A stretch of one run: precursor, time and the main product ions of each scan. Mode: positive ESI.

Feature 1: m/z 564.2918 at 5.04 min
strong (>30%): 412.2821 504.2668
medium (5-30%): 152.0619 157.0960 173.0614 183.1141 185.1350 189.1589 197.1368 199.1542 215.1747 223.1565 227.1743 232.1325 261.0787 278.1667 294.1645 295.1984 297.2100 309.2063 321.2154 330.1801 337.2498 338.2581 339.1472 349.1848 413.2864 414.2908 430.2903 448.3138 468.9277 482.1570 483.2751 493.7047 521.4047 523.2826

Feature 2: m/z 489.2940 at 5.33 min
strong (>30%): 101.0573 174.0536 298.1451
medium (5-30%): 113.0706 118.0838 151.0734 162.0503 176.0661 179.1815 180.1461 201.0384 205.9981 225.8881 231.1315 233.1273 244.1647 246.1797 250.1534 250.1808 259.1171 288.8366 289.1408 294.0728 295.1203 298.1982 302.0447 303.1408 303.2343 305.2209 335.1292 340.2431 356.1884 372.2161 372.2495 447.2702 465.1438

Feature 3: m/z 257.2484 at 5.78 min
strong (>30%): 108.0898 111.0799 117.0729 119.0839 121.0659 145.0511 146.0604 147.0690 150.0929 154.9387 156.0963 159.0665 160.0701 161.0783 161.1331 168.0901 170.0945 172.0755 173.0807 174.1040 175.0626 183.0821 184.0456 184.0758 185.0822 185.8548 187.0762 197.0952 210.8912 212.2617 213.2388 228.1404 239.0652
medium (5-30%): 136.9324 169.0812 172.9466

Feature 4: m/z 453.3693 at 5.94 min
strong (>30%): 210.1865
medium (5-30%): 95.0834 107.0896 118.0729 125.0971 157.0886 163.1510 173.1320 182.1936 193.1688 211.1899 227.2103 228.1921 240.1168 289.2690 390.3377 417.3497 419.3185 435.3632 436.3435
weak (<5%): 99.0768 111.0756 122.1022 149.1372 168.1389 181.1933 212.1891 225.0581 313.2990 337.2046 337.2648 355.2059 383.2950 418.3225 435.1658 453.3651

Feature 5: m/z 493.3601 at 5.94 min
strong (>30%): 250.1766 266.1731
medium (5-30%): 106.0718 121.0637 124.0875 127.0144 129.1017 137.1091 151.0269 184.0730 209.1510 211.0886 214.1306 250.2256 251.1894 252.1221 253.1774 255.0278 258.0844 267.1733 268.1211 272.1068 278.0840 286.9679 289.1439 293.2108 298.1396 301.2608 327.1316 335.0999 335.1705 363.1736 415.3194 432.1523 437.1880 493.3587

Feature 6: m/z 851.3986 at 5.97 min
strong (>30%): 437.1935 438.2014
medium (5-30%): 119.0838 140.0647 140.1447 142.9471 171.1136 183.1573 184.0744 255.8571 326.2191 331.1346 339.2537 351.2460 416.2280 439.2036 455.1659 475.1645 478.2893 503.7375 507.1115 532.9106 539.1420 551.4984 567.1385 617.3203 622.1550 650.3063 662.6364 675.2217 676.0174 694.2798 727.9371 753.0073 808.0063 849.1815

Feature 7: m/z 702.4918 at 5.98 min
strong (>30%): 288.2883 289.2889
medium (5-30%): 111.0778 119.0817 136.0777 142.9449 184.0776 199.1880 203.1217 211.7724 222.0298 264.2651 270.2312 278.3129 286.1739 288.3317 295.1338 298.1740 304.2249 309.0808 321.1979 322.9459 357.1869 371.1609 443.0970 513.1365 529.1179 536.1000 558.8893 567.1528 576.8414 607.7321 608.7762 641.2744 663.0355 682.1713

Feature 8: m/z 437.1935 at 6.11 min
strong (>30%): 437.1936
medium (5-30%): 104.0487 109.0778 109.1048 129.1312 133.1052 135.1147 137.1326 140.1495 149.0378 174.1013 176.9879 184.0705 184.9967 187.0627 213.1713 213.1982 239.1509 252.1571 259.0948 283.1122 285.1964 289.1341 295.1887 298.8302 301.0990 305.1516 319.0642 325.2005 338.0760 340.2176 349.1631 354.2217 358.2134 358.9889 375.1354

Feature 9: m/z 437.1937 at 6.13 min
strong (>30%): 437.1954
medium (5-30%): 81.0677 107.0836 119.0850 119.1013 121.0398 121.1011 135.0825 141.0971 149.0160 157.1088 179.1470 184.0705 185.1347 194.1067 209.1207 213.1650 223.0619 237.1478 240.1048 271.1570 281.1923 284.7032 303.1230 304.1108 327.1212 329.6715 330.8600 343.9566 346.1610 356.2186 363.2877 369.2718 386.1257 392.2825 433.1782

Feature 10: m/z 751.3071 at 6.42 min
strong (>30%): 337.1010 437.1934
medium (5-30%): 86.0993 106.0840 116.0641 139.0478 184.0732 202.1812 241.1929 264.1389 293.1767 332.3110 333.1947 335.1652 337.2738 338.1078 352.9615 387.0826 407.1685 416.1703 419.2132 435.3024 437.2381 437.5282 438.1998 439.1942 452.3075 455.3055 479.2980 503.8352 550.5228 567.8815 576.4114 662.9940 673.4197 747.6108

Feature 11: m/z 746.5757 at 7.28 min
strong (>30%): 184.0722 605.5480
medium (5-30%): 86.0975 95.0835 105.0731 121.1097 125.0016 126.0572 133.0845 138.0534 144.0615 158.0294 183.8412 204.0341 215.1442 228.0081 249.1828 267.2610 280.0999 282.2778 289.2962 290.0879 309.1856 310.3086 340.1623 345.2035 407.3213 409.2130 445.1580 463.3191 464.3208 603.5400 604.5394 606.5527 649.4673 650.4465

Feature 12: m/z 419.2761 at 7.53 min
strong (>30%): 419.2787
medium (5-30%): 77.0384 95.0895 99.0790 101.0755 109.1028 110.0704 123.0735 130.0930 140.0704 147.0282 155.0204 155.0650 161.1307 171.0658 174.0600 175.0706 184.0814 209.1571 211.2408 221.0583 252.2677 282.2735 293.1311 300.8888 320.0558 321.1414 336.2221 336.2549 340.2324 353.2461 355.2927 357.2925 363.3333 374.3044 383.2953

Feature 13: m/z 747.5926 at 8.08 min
strong (>30%): 184.0744
medium (5-30%): 185.0766 186.0828 264.2715 265.2570 265.2763 267.2696 339.2904 603.5423 605.5508 606.5575
weak (<5%): 86.0968 101.0556 104.1077 123.1206 138.0551 147.0645 177.1123 177.1680 204.0899 280.1837 341.3031 350.2613 366.3636 385.2735 409.3306 423.2861 444.1824 467.9312 497.2107 568.2766 577.5479 604.5388 605.0560 606.6493 607.5566

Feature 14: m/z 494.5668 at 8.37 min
strong (>30%): 494.5652
medium (5-30%): 79.0561 89.0582 98.9819 99.0789 100.0766 101.0734 107.0877 121.0638 127.9367 133.0846 135.0802 135.1241 139.0526 140.0700 159.0807 161.0538 179.1390 184.0759 223.1271 242.2897 254.2826 257.2696 277.1271 286.3203 322.3439 322.3890 325.1216 332.1954 335.3039 336.3676 340.3619 342.3620 353.3691 440.4942 492.7695

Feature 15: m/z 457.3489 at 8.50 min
strong (>30%): 457.3469
medium (5-30%): 83.0522 86.0975 97.0984 98.0979 99.1165 101.0754 103.0413 107.0856 111.1134 116.0685 119.0795 129.0905 133.1029 135.1171 137.1395 144.0804 148.0687 156.1410 159.0230 171.1761 173.0403 174.1468 189.0662 195.1104 252.1949 254.2858 283.1623 284.2672 286.3220 325.3088 326.3029 380.0717 438.2816 440.3481 454.5009

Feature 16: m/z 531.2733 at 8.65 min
strong (>30%): 119.0859
medium (5-30%): 97.1043 105.0711 107.0589 107.0795 121.0617 121.0989 127.1107 128.0830 132.0998 133.0679 134.0702 135.0987 135.1184 141.0641 151.0882 151.1102 156.8099 165.0961 168.9960 177.0646 184.0740 196.0195 207.1638 222.1129 235.0830 241.1591 242.1791 248.0923 268.2224 280.2332 286.3107 293.1772 323.2821 323.3571 529.5712

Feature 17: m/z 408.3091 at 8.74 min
strong (>30%): 84.0820 97.0672 184.0725 206.1026 206.1515 242.2784 250.1821 264.2681 266.1701
medium (5-30%): 82.0624 86.0947 94.0250 96.0748 105.0671 107.0839 108.0486 125.0002 133.1146 137.0803 160.1155 165.1238 175.1444 182.0856 183.0968 184.2056 185.0834 186.1342 187.0710 192.1385 193.1341 195.0904 196.0918 197.1513 333.2764 339.2946 367.2847

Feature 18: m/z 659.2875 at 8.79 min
strong (>30%): 659.2877
medium (5-30%): 582.2485 583.2488 639.3139
weak (<5%): 120.0838 148.1219 193.1578 264.2681 266.3210 267.1197 270.2770 272.1560 274.2325 278.1504 304.2631 319.2241 321.2442 341.1566 347.2516 350.2781 374.2770 393.0810 394.0887 463.3705 471.1106 502.4889 520.5036 526.1826 527.1838 571.1743 581.2354 584.2529 637.2974 638.3101 651.0415 656.8975

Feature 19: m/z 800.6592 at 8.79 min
strong (>30%): 184.0733
medium (5-30%): 252.2703 264.2679 590.5805 602.5870 603.5860 604.5941 620.5967
weak (<5%): 104.1074 121.1009 124.0898 124.9971 130.0689 146.9773 185.0737 186.7880 204.0835 247.2439 253.2724 265.2684 282.2757 283.2847 299.1084 356.3521 408.2968 419.3085 441.3330 445.3342 603.6492 605.6060 621.6031 637.3060 659.6036 782.6567 783.6526 784.6655

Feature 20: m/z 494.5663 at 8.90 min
strong (>30%): 494.5659
medium (5-30%): 184.0718 254.2493
weak (<5%): 69.0629 86.0939 87.0427 96.0767 127.0391 135.0872 141.1279 159.0207 163.1455 167.0661 167.1046 183.1226 204.1423 210.1617 210.1876 215.0074 240.2281 245.2296 250.1223 256.2646 262.2497 269.1478 271.1883 272.2909 282.3503 284.2172 328.0964 338.3724 351.2949 368.7909 380.7893 417.3399 490.7467

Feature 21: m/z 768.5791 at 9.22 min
strong (>30%): 184.0729
medium (5-30%): 55.9741 100.9056 106.0494 125.0013 139.0691 205.1176 260.1673 261.1628 334.2204 405.2023 407.2014 423.3469 494.5753 625.5372 626.5255 627.5359 627.6567 628.5398 629.5390 631.3770 765.5156 768.5841
weak (<5%): 183.1144 185.0768 186.0786 271.2094 285.2838 341.3052 342.3120 395.2409 436.2618 441.2332 472.7978 725.4972 766.8056

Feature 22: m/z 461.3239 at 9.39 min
strong (>30%): 461.3232
medium (5-30%): 86.0979 93.0669 109.0997 111.0485 119.0860 124.0810 127.0748 138.1002 143.0803 177.1623 184.0758 188.9705 189.1317 194.0457 211.0846 217.1666 243.0986 248.2455 249.1829 257.2262 260.2414 261.2203 263.1580 273.0488 280.1997 280.2829 311.1707 328.3193 345.1593 377.1823 377.2982 396.2924 415.2751 419.2909 459.3419

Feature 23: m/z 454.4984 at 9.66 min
strong (>30%): 454.4984
medium (5-30%): 84.0843 86.0976 93.0734 101.0695 111.0821 118.0839 121.1034 123.0580 127.1152 149.1301 164.1499 167.0872 183.1144 184.0706 202.2184 205.1660 207.0638 226.2546 228.2276 230.2465 240.1757 245.2202 252.2392 254.2866 255.2782 282.3174 298.3220 301.1888 308.3314 321.2731 379.3051 426.3871 436.4945 437.4883 452.5128

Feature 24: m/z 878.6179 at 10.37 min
strong (>30%): 184.0730 264.2680 518.4917 536.5010 537.5013 689.6268
medium (5-30%): 93.0667 121.0986 175.1044 178.9897 219.1774 252.2670 263.8352 264.8661 265.2889 267.9991 272.2584 283.9931 285.0045 305.9781 316.1870 324.0001 482.5307 506.4898 510.5541 519.4951 520.5020 522.6027 523.5965 551.5095 564.4097 577.5197 602.5010 698.5494 860.6089 861.6003

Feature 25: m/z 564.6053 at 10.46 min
strong (>30%): 564.6068
medium (5-30%): 86.0994 97.0847 100.0846 104.0751 124.0891 126.0975 139.0363 148.1196 149.1350 163.0388 169.0839 184.1542 199.1602 201.1597 211.0847 227.1927 245.1579 264.2651 277.2497 282.3173 286.3159 290.1423 311.2235 312.3467 317.2985 361.2825 394.3996 425.3911 437.3752 510.5601 516.4429 520.5891 561.3889 562.4635 562.5378

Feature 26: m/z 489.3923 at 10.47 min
strong (>30%): 81.0713 83.0666 85.0274 92.0591 111.0884 113.0897 121.0615 124.0879 125.0744 133.0686 135.1154 142.0337 142.9544 148.0894 149.1301 151.1493 152.0843 166.0937 175.1179 242.2503 249.1109 271.2094 276.2246 299.1566 308.8121 331.3593 332.2355 341.1790 364.8580 425.3861 433.4141 444.3997 474.4026 484.5310 487.3719 489.3861

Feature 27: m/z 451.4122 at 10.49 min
strong (>30%): 101.0696 102.0733 137.1310 226.2534 254.2808 258.2812 436.4869
medium (5-30%): 83.1120 117.0732 124.0901 149.1352 151.1104 173.0567 182.0752 197.0733 199.1672 205.1906 212.2485 213.0128 225.1870 240.2623 254.2465 255.2286 268.2928 296.3388 305.3080 309.1864 331.3453 399.2827 405.3269 406.4081 409.3200 410.3741 430.9065 449.2745 449.3546

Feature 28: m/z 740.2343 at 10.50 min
strong (>30%): 184.0736 603.5331 699.2082
medium (5-30%): 95.0895 125.0036 125.0951 133.0983 153.1231 164.0060 170.1376 185.0777 212.1982 325.3018 341.3040 431.0895 434.4041 449.1002 504.3364 600.3513 601.5217 604.5363 643.1393 699.4339 700.2155 701.2092 702.2236 719.2174 736.5734 738.6507
weak (<5%): 86.0958 120.9654 167.1458 255.2359 365.0296 368.2720 740.2310

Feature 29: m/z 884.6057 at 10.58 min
strong (>30%): 884.6042
medium (5-30%): 184.0734 305.9840 375.3160 522.5991
weak (<5%): 174.1274 183.9544 204.1789 237.1904 245.2137 267.0027 268.0008 278.1172 283.0217 284.0023 306.0270 306.9980 307.9949 441.3830 484.1586 505.1661 510.5506 512.3082 546.5242 547.2911 552.5259 594.3405 619.4557 626.5406 637.7104 667.3882 758.6196 788.6063 806.4686 878.1501 881.7328

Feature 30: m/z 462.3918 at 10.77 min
strong (>30%): 86.0957 100.9935 105.0731 107.0465 124.0854 125.0794 135.1169 151.1492 179.1520 183.0847 184.0786 200.1206 211.1712 219.1837 227.1236 237.2365 267.2302 284.2873 291.1046 343.2122 350.2339 377.2557 407.2091 416.2874 416.3220 417.3703 418.1765 419.3276 419.3806 420.3470 444.3365 445.4037 453.1751 459.4552 460.3793 460.4869

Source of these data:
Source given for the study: Pseudomonas aeruginosa group
Mass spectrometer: maXis
Run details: material: sputum culture in artificial CF medium; setting: pH 7.5; health: cystic fibrosis
Dataset: WinCF pH Experiments
